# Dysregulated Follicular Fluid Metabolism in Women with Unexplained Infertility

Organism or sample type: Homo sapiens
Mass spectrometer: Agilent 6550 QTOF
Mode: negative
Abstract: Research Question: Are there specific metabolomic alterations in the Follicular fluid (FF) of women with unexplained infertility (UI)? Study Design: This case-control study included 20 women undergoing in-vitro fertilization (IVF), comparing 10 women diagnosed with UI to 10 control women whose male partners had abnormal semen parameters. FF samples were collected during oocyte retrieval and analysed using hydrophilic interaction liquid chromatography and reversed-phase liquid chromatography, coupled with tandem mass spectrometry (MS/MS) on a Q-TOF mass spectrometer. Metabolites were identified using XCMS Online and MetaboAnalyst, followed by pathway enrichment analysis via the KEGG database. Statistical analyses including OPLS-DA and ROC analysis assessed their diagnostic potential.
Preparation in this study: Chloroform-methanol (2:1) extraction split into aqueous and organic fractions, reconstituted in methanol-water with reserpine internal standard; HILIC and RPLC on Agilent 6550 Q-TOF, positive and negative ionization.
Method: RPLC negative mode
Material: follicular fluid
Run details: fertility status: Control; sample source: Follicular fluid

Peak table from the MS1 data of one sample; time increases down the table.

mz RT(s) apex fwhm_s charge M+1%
210.8369 1055 5.0e2 17 - -
231.9490 1055 4.8e2 18 - -
217.8444 1056 9.0e2 45 - -
298.8968 1056 6.6e2 35 - -
215.8632 1056 6.3e2 32 - -
253.8199 1056 5.9e2 30 - -
226.9536 1056 5.5e2 8 - -
171.0132 1056 4.9e2 32 - -
206.8632 1056 3.3e2 12 - -
276.9351 1056 2.6e2 15 - -
174.9917 1058 3.3e2 11 - -
270.9018 1059 3.1e3 43 - -
216.9165 1059 1.0e3 12 - -
190.8855 1059 1.0e3 36 - -
214.9197 1059 9.6e2 36 - -
286.8731 1059 7.9e2 23 - -
270.7895 1059 5.9e2 13 - -
356.9112 1059 5.8e2 81 - -
267.8404 1059 5.4e2 18 - -
232.9283 1060 1.5e3 17 - -
252.9364 1060 1.2e3 44 - -
278.9352 1060 1.0e3 33 - -
157.9509 1060 6.4e2 36 - -
372.9241 1060 3.6e2 26 - -
272.8985 1061 1.4e3 59 - -
260.7796 1061 6.3e2 42 - -
130.9849 1061 5.5e2 9 - -
144.9870 1061 4.8e2 7 - -
193.9267 1061 3.5e2 11 - -
210.8928 1062 2.7e3 39 - -
296.9006 1062 1.5e3 44 - -
212.8881 1062 1.4e3 45 - -
192.8840 1062 1.1e3 12 - -
268.8490 1062 6.1e2 5 - -
315.8251 1062 5.5e2 34 - -
266.7954 1062 4.9e2 13 - -
212.8534 1062 4.9e2 9 - -
234.9255 1063 3.7e3 131 1 18
176.9101 1063 2.1e3 21 - -
256.8166 1063 7.2e2 32 - -
